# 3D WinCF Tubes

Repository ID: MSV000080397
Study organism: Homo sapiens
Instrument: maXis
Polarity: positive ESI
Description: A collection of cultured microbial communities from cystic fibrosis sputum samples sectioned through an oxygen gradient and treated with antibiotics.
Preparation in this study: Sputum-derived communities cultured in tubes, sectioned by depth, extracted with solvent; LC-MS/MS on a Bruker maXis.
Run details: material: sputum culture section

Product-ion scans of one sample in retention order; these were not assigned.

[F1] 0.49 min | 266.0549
74.977:78 79.113:73 83.063:75 84.081:73 86.104:81 94.040:60 110.035:129 110.071:191 110.095:75 119.038:64 121.069:68 130.165:79 132.103:120 133.105:90 135.030:122 136.063:304 137.048:999 138.051:52 152.057:419 153.041:98

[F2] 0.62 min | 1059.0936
93.069:56 121.066:775 122.072:74 138.092:999 139.096:102 220.037:68 242.021:48 922.005:329 923.007:141 923.019:66

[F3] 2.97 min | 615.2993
86.065:178 116.070:316 117.068:134 127.088:336 155.082:249 187.106:140 260.245:144 268.133:194 271.141:138 286.141:999 287.143:142 317.147:165 326.702:134 339.150:140 353.215:245 382.183:178 383.193:972 384.202:245 396.209:136 400.844:138 410.177:575 411.183:169 430.221:132 438.174:142 440.214:667 441.212:215 443.218:148 459.239:209 465.223:151 473.789:157 498.236:148 515.280:151 529.234:132 551.791:136 558.268:232 615.304:307

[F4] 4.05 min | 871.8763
129.104:318 134.999:257 176.062:335 215.134:352 217.122:999 219.133:301 222.106:301 231.131:407 259.091:284 284.191:312 314.209:335 348.126:396 443.243:574 443.349:368 444.274:329 509.143:318 517.977:323 525.355:352 555.318:323 674.882:262 716.300:307 720.797:268 772.577:418 778.772:262 797.927:430 811.987:268 834.624:368 848.707:402 849.402:268 862.131:368 864.655:374 867.708:262 868.142:290 869.876:307 870.134:318 871.874:385

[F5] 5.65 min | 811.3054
135.005:75 176.064:99 179.209:130 184.072:76 242.132:64 272.169:69 280.067:73 281.126:93 312.053:73 390.881:81 392.014:73 402.082:63 409.164:153 412.977:67 423.261:82 423.301:63 425.134:999 425.185:102 426.139:280 427.122:84 428.148:113 428.754:66 453.997:67 488.021:92 502.273:82 537.724:79 573.061:66 591.832:67 592.809:92 608.913:102 618.857:81 655.126:66 683.009:84 720.856:73 725.592:69 745.116:70

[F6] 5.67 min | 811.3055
150.971:44 163.062:39 167.118:40 176.059:51 284.184:57 342.213:71 378.975:59 409.164:74 410.158:51 417.363:52 421.177:42 422.337:39 425.138:999 426.140:282 427.140:108 427.500:37 427.940:46 490.171:43 490.831:40 498.937:45 556.897:37 576.993:39 579.517:60 583.337:40 593.812:45 605.568:50 646.819:39 651.179:41 667.081:38 693.794:37 702.065:46 707.173:51 710.110:48 712.878:37 715.858:41 750.596:41

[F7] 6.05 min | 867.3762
142.935:100 184.031:98 188.011:120 202.989:116 222.121:156 250.801:92 252.915:96 287.066:90 356.187:90 390.897:104 397.103:156 404.881:116 414.210:88 437.193:136 438.194:126 438.740:92 441.154:98 447.065:118 453.170:999 454.171:455 455.169:92 455.247:100 459.971:108 586.207:90 588.973:88 631.232:94 663.733:106 671.761:106 700.865:110 703.098:92 707.173:90 712.857:92 714.971:88 743.917:110 810.311:88 865.075:138

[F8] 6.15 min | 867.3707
437.194:21 453.168:999 454.171:338 454.253:21 455.170:113 455.221:21 456.177:28

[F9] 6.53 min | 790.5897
117.090:103 135.011:114 165.163:112 171.109:110 175.129:123 184.075:999 184.115:160 185.075:103 210.057:112 292.226:134 322.278:169 337.292:131 340.905:103 373.154:96 396.185:134 398.821:127 414.202:107 427.286:99 432.918:120 437.184:120 447.090:147 471.986:118 486.183:125 496.990:103 507.042:94 533.226:96 546.068:96 594.006:101 597.169:129 603.539:103 605.543:305 606.543:127 608.198:96 698.941:110 731.171:103 747.408:134

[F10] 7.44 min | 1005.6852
104.107:156 125.001:48 184.072:185 199.187:67 229.044:56 240.107:85 275.129:94 341.312:75 359.842:51 451.661:66 482.329:52 487.331:52 506.353:96 507.364:77 522.506:49 524.371:999 524.469:64 525.263:63 525.375:362 526.385:177 526.430:47 528.306:51 541.265:61 546.355:143 547.351:96 547.387:84 563.516:62 579.531:64 618.001:70 631.516:57 661.292:49 695.040:58 725.560:83 748.598:48 931.110:53 943.971:63

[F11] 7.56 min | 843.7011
146.985:133 147.117:137 162.056:114 180.019:116 184.075:999 186.075:130 258.177:144 319.264:112 335.170:135 341.129:105 366.384:140 368.148:105 462.101:130 545.356:147 565.211:126 579.521:156 580.566:112 591.276:107 617.309:116 631.615:130 645.297:130 655.558:133 656.574:107 659.591:154 661.614:263 666.480:105 684.625:119 701.649:135 723.485:270 724.489:119 724.574:112 783.572:184 787.488:151 794.487:121 826.620:121 840.698:133

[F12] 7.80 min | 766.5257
119.081:79 125.004:85 134.865:73 146.983:69 147.120:70 154.099:71 164.006:87 179.100:84 184.074:999 185.080:360 185.111:70 186.077:122 227.132:80 239.178:78 239.236:75 269.219:71 314.275:85 317.246:69 341.302:84 343.217:72 507.408:257 589.477:232 590.383:131 590.490:71 605.542:107 607.495:68 608.489:124 625.326:70 625.514:108 627.528:165 628.531:186 629.554:126 630.418:118 710.491:86 724.541:78 762.581:139

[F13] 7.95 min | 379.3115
96.080:64 110.065:67 119.090:63 123.115:59 126.102:57 136.928:59 155.072:77 180.865:50 181.079:49 182.084:242 183.088:85 184.075:63 195.092:57 206.908:33 212.976:57 231.732:64 233.148:51 237.131:73 251.217:47 264.229:56 264.268:53 272.917:46 280.083:31 286.140:59 293.193:48 307.218:26 317.218:54 323.240:38 328.677:44 332.055:36 335.352:33 335.669:25 336.354:53 361.658:24 377.188:46 379.312:999

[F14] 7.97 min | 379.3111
86.995:50 96.084:60 129.068:70 134.105:39 149.067:51 156.025:67 157.089:39 164.112:51 182.086:215 183.092:49 183.118:60 184.074:51 195.091:71 196.106:41 203.179:52 209.107:74 221.209:56 238.100:52 242.008:38 247.172:57 254.140:60 265.083:46 269.033:55 294.148:41 315.923:41 321.228:43 323.215:43 336.303:61 339.208:35 343.221:39 345.830:44 358.780:35 362.332:41 375.808:35 375.896:39 379.311:999

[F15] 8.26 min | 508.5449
125.035:97 158.993:86 162.051:105 167.079:110 169.092:69 184.069:175 190.069:84 213.113:118 243.096:93 245.232:99 249.732:82 256.266:166 256.302:101 264.074:86 270.314:120 273.256:84 280.090:77 284.291:105 291.162:71 299.184:75 337.226:106 349.202:78 349.261:80 369.341:148 370.348:78 399.400:86 429.338:69 445.338:99 450.357:103 451.335:202 452.335:179 453.341:80 465.392:75 505.346:97 505.395:71 508.546:999

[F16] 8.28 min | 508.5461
86.098:98 98.987:114 108.050:87 116.109:117 124.089:89 125.070:107 133.077:84 133.098:119 156.048:124 162.134:96 174.097:100 184.071:117 194.066:98 198.038:100 198.069:87 199.046:94 199.111:122 213.063:86 220.175:115 230.931:105 243.092:86 249.145:80 256.266:79 261.220:93 270.277:89 299.271:86 326.360:133 338.349:86 369.327:84 370.338:135 371.037:86 451.226:119 451.332:304 452.340:192 466.384:84 508.547:999

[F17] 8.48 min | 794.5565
84.083:116 91.054:118 113.060:109 164.009:158 173.130:97 184.074:999 187.083:106 204.041:95 204.098:100 215.184:101 277.217:98 321.263:150 341.310:165 342.371:103 365.247:109 478.324:98 495.391:146 535.434:211 536.423:184 538.521:93 599.491:97 606.551:254 607.562:132 613.485:167 615.499:138 617.516:283 618.513:130 635.525:136 651.542:129 676.445:110 682.593:141 723.488:103 737.476:175 738.546:93 739.477:115 748.489:95

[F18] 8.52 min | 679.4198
83.087:108 143.073:88 152.004:90 184.074:999 184.101:102 185.073:98 195.971:118 217.042:88 235.100:112 239.242:92 242.869:100 246.045:94 264.266:165 265.106:94 301.168:129 305.298:149 311.287:102 319.670:102 320.153:102 324.199:92 353.278:90 423.857:88 483.220:110 490.307:112 495.251:104 497.486:92 516.548:125 518.364:98 523.151:94 536.517:100 537.470:106 538.484:114 633.465:118 676.545:121 677.391:92 679.421:740

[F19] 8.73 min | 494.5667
86.908:82 114.098:84 133.084:88 149.150:47 166.097:61 170.011:72 174.097:61 184.075:128 185.071:88 194.014:79 213.110:54 222.159:80 223.046:62 242.283:62 243.284:57 256.267:85 271.271:38 294.312:62 297.139:79 299.271:98 337.259:84 343.085:56 348.333:75 349.235:80 372.279:77 417.294:61 426.378:38 433.298:62 437.504:38 456.299:61 458.438:136 459.328:54 475.196:84 494.566:999

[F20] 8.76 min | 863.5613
111.040:145 125.008:140 138.056:157 151.152:157 184.076:999 184.102:221 185.073:133 189.125:133 204.084:169 283.024:206 289.987:160 310.309:150 319.264:169 339.285:142 395.931:130 506.344:150 513.183:152 529.696:162 544.400:133 601.514:137 603.534:309 604.538:285 605.552:319 606.553:258 675.626:250 676.550:155 727.215:142 756.554:290 782.570:275 798.555:160 807.652:133 808.566:140 810.480:150 836.686:135 860.730:162 861.530:128

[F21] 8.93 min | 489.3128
140.072:101 155.011:80 157.004:96 157.087:65 172.997:70 184.073:120 194.105:104 201.023:62 240.267:65 244.784:37 251.050:83 263.006:67 307.110:60 313.265:78 385.188:68 391.907:49 392.258:44 419.352:80 422.304:42 424.345:54 439.339:50 441.346:54 455.213:102 469.317:65 480.397:63 482.224:42 486.257:44 486.288:71 486.501:84 487.366:94 489.311:999

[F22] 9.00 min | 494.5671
123.095:82 155.006:56 155.140:77 168.080:51 184.068:83 186.073:81 209.268:65 221.132:95 225.078:68 242.257:58 242.287:174 247.128:64 270.245:79 270.320:106 271.317:60 278.277:61 334.847:56 345.922:58 362.184:58 374.384:71 378.244:54 381.327:93 385.367:71 390.296:65 396.224:60 399.786:57 404.026:70 407.229:70 414.295:65 420.244:74 424.693:57 479.970:64 491.373:67 491.452:63 492.552:71 494.570:999

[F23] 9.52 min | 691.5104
93.072:71 95.086:87 109.104:71 125.001:111 133.087:74 138.058:86 139.113:69 168.060:95 182.852:74 184.075:999 184.995:69 185.078:101 239.236:72 252.264:75 264.262:92 282.236:72 287.318:81 337.226:83 353.239:165 354.227:173 372.946:72 377.262:84 447.287:120 532.504:77 549.365:77 549.482:135 551.498:101 577.518:99 579.573:81 593.341:93 631.600:84 645.459:83 666.526:72 689.492:144 689.689:111 691.509:767

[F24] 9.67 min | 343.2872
51.909:92 57.894:92 63.904:94 80.974:112 82.067:79 86.099:125 102.089:101 119.049:101 121.096:97 124.997:174 135.110:95 141.882:88 159.119:97 166.058:69 173.097:86 174.102:92 184.073:999 184.887:73 185.079:71 211.751:107 225.072:69 232.184:127 235.241:109 252.267:69 256.266:107 257.271:86 264.269:756 265.276:88 289.354:144 292.294:77 297.170:97 328.145:94 341.279:92 341.317:86 341.356:99 341.406:90

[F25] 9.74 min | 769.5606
96.115:105 99.078:77 110.109:75 111.006:70 164.013:128 184.073:999 208.133:71 289.161:80 341.303:111 434.246:90 545.950:72 592.673:75 625.525:95 627.536:432 628.535:158 628.611:73 629.547:155 630.547:131 653.575:73 666.482:90 711.491:81 712.527:71 723.485:119 725.552:80 727.585:97 728.454:73 751.541:105 757.631:95 758.573:127 759.573:105 760.580:127 762.577:73 766.531:144 767.049:72 767.535:163 767.602:154

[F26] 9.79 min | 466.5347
86.095:81 121.098:61 149.133:84 156.107:80 184.077:66 200.066:53 202.107:67 210.131:55 212.234:50 248.154:62 266.292:49 270.306:62 287.174:57 288.253:74 352.049:57 358.087:51 361.390:58 361.916:51 376.795:63 377.303:62 378.155:74 378.309:63 393.223:58 395.358:70 397.218:70 405.289:57 406.305:63 426.292:75 428.009:54 450.480:59 463.551:50 464.219:47 464.299:59 464.441:70 464.510:57 466.535:999

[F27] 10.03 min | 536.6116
101.072:222 132.100:74 149.130:124 189.097:89 195.020:100 196.138:125 214.141:102 240.267:78 242.807:96 252.270:118 255.291:105 256.264:96 257.264:93 262.246:116 264.266:109 266.282:105 268.300:98 281.172:84 281.296:113 282.280:365 282.731:85 292.681:89 299.310:107 302.308:82 366.361:96 378.023:113 437.421:78 482.534:98 492.549:158 502.433:98 503.498:82 520.581:91 533.546:105 533.592:84 534.569:104 536.611:999

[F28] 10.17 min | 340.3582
76.959:66 88.076:208 95.089:84 111.044:90 141.130:81 177.065:111 184.072:217 195.090:88 202.124:86 210.123:97 212.035:74 213.113:93 214.105:65 218.965:113 219.041:43 229.104:111 231.137:50 232.144:118 233.005:84 252.049:138 256.156:90 265.271:75 268.180:66 270.111:66 278.861:54 281.146:63 283.273:50 296.155:47 297.290:54 299.161:97 308.125:50 326.149:54 338.162:79 338.344:52 338.392:57 340.358:999

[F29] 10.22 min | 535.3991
168.065:282 172.008:289 184.209:317 193.101:386 195.101:379 196.163:303 216.191:544 219.271:351 235.131:303 238.244:386 244.020:379 251.126:282 254.251:351 254.283:317 256.261:296 281.293:372 282.279:999 284.291:358 284.328:324 285.143:317 286.316:344 299.311:420 327.259:420 339.303:420 402.421:469 429.026:296 437.280:372 471.063:303 482.508:324 491.384:289 499.461:455 516.544:296 532.332:372 532.381:331 533.464:303 535.393:627

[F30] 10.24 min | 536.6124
95.092:102 118.083:95 123.082:91 133.085:100 140.140:95 142.126:155 163.105:95 168.037:104 195.101:120 235.207:107 240.283:116 251.141:91 254.284:113 256.261:102 264.268:173 269.294:115 270.315:98 272.799:104 282.282:695 284.294:86 301.327:129 347.321:102 377.216:104 386.300:87 387.113:140 398.352:89 415.944:129 423.379:86 439.148:87 469.364:89 491.386:104 492.544:187 534.548:144 534.587:109 534.732:111 536.614:999

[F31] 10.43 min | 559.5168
98.985:62 109.067:86 134.999:56 184.077:68 184.884:57 228.166:51 231.212:50 282.310:69 301.279:72 341.305:77 349.064:66 379.207:68 402.297:74 436.220:69 451.184:62 451.235:62 459.421:42 514.080:51 515.342:71 519.406:96 524.635:56 525.405:44 534.474:63 541.515:83 542.500:50 556.561:56 556.574:62 556.648:96 557.547:116 559.520:999

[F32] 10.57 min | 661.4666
101.071:168 109.100:129 124.085:134 126.035:161 130.097:124 133.089:168 141.074:143 143.083:161 155.105:161 168.124:143 173.116:146 177.116:146 231.122:134 249.258:134 264.243:134 280.183:156 283.136:131 283.263:129 293.208:166 299.298:193 405.223:134 419.244:143 420.309:146 422.341:146 467.371:131 489.350:242 489.427:146 490.364:289 492.541:136 545.714:141 551.310:166 563.399:183 566.867:151 658.534:139 659.488:178 661.467:999

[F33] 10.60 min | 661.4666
121.064:126 135.117:129 137.067:104 153.091:148 153.133:195 173.128:119 191.172:146 205.190:151 257.213:139 281.306:124 299.316:126 302.260:121 356.352:111 363.169:124 363.290:124 374.307:106 384.252:178 405.222:136 405.253:129 467.553:126 476.150:146 489.356:359 509.552:163 539.515:111 543.501:129 551.335:146 575.376:116 590.503:141 591.495:185 616.570:129 644.561:116 657.545:109 658.560:119 659.488:119 659.564:119 661.463:999

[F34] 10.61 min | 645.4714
97.104:90 109.079:77 120.081:86 124.083:69 159.118:70 230.153:85 252.125:74 259.207:67 265.265:69 269.177:65 277.177:69 280.235:81 314.284:97 315.288:69 334.207:91 335.219:160 335.263:102 365.187:66 389.234:87 391.243:74 392.234:70 393.259:92 404.006:67 416.264:71 439.460:97 475.287:66 477.226:69 493.340:76 533.405:79 563.418:79 591.489:74 602.470:67 642.358:75 642.469:80 643.820:70 645.468:999

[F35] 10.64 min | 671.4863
81.074:64 89.062:46 107.087:44 133.101:48 146.980:45 147.117:72 160.846:57 198.201:44 214.150:49 264.272:81 270.300:51 278.227:50 283.280:48 289.168:42 292.310:42 294.132:44 325.198:73 333.207:104 335.219:73 339.292:71 341.291:55 381.234:44 389.230:76 390.231:47 487.376:50 493.382:42 493.415:61 493.491:46 533.376:64 533.425:51 631.604:42 633.518:50 668.258:46 668.610:68 669.493:54 671.484:999

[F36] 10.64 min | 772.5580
86.097:50 96.092:51 125.097:43 129.054:50 175.153:48 183.210:46 184.074:999 185.079:54 203.182:43 210.183:45 213.113:46 223.138:43 279.166:39 300.062:42 306.279:43 355.075:39 359.036:44 415.036:50 417.400:43 440.390:43 469.368:40 478.421:39 482.325:48 490.365:64 515.266:41 546.425:43 627.539:61 627.601:44 628.546:53 629.540:41 711.533:71 768.521:39 769.588:43 769.690:40 770.573:46 772.563:118

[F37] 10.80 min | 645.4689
123.119:75 127.113:112 155.107:86 177.109:94 178.165:93 183.207:106 222.123:78 250.253:104 254.206:107 262.246:179 264.268:91 265.274:86 277.230:91 295.220:90 300.258:75 309.193:91 310.323:88 333.201:88 334.213:94 337.244:76 338.322:86 341.327:88 367.313:80 410.335:88 465.350:83 495.430:150 522.547:111 605.048:81 613.476:135 641.566:109 642.471:102 643.435:85 643.470:91 643.521:76 643.568:98 645.466:999

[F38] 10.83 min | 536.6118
101.075:101 114.885:71 132.100:79 135.004:70 135.076:71 144.105:73 177.108:82 264.269:240 268.309:64 270.316:177 271.969:94 281.294:277 282.280:937 283.287:167 284.286:127 284.328:142 299.311:73 300.311:65 308.307:69 349.061:77 351.789:64 352.356:85 354.860:69 364.261:66 377.220:79 423.281:74 450.514:73 468.421:64 476.145:56 493.561:69 494.533:74 518.584:95 520.518:64 520.550:71 534.574:93 536.612:999

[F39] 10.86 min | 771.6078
81.072:128 82.946:112 109.100:108 127.115:128 146.981:101 164.014:220 169.162:96 184.074:999 189.117:106 194.995:149 200.156:136 206.051:115 211.095:117 331.288:135 341.312:129 465.368:105 468.383:188 489.355:113 493.424:117 579.529:136 580.537:106 586.775:97 589.475:103 606.591:140 627.532:298 628.543:232 633.556:97 643.526:96 644.859:96 725.518:106 728.530:144 743.506:110 757.556:106 768.579:97 769.583:103 771.610:553

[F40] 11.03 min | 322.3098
97.052:215 98.058:108 110.060:124 110.097:122 111.069:79 120.105:110 128.073:140 138.102:110 174.102:97 184.884:65 194.154:73 204.095:91 204.177:79 208.167:93 212.106:100 214.117:209 224.160:91 235.091:108 237.113:110 251.222:85 256.267:114 280.126:87 320.171:181 322.309:999
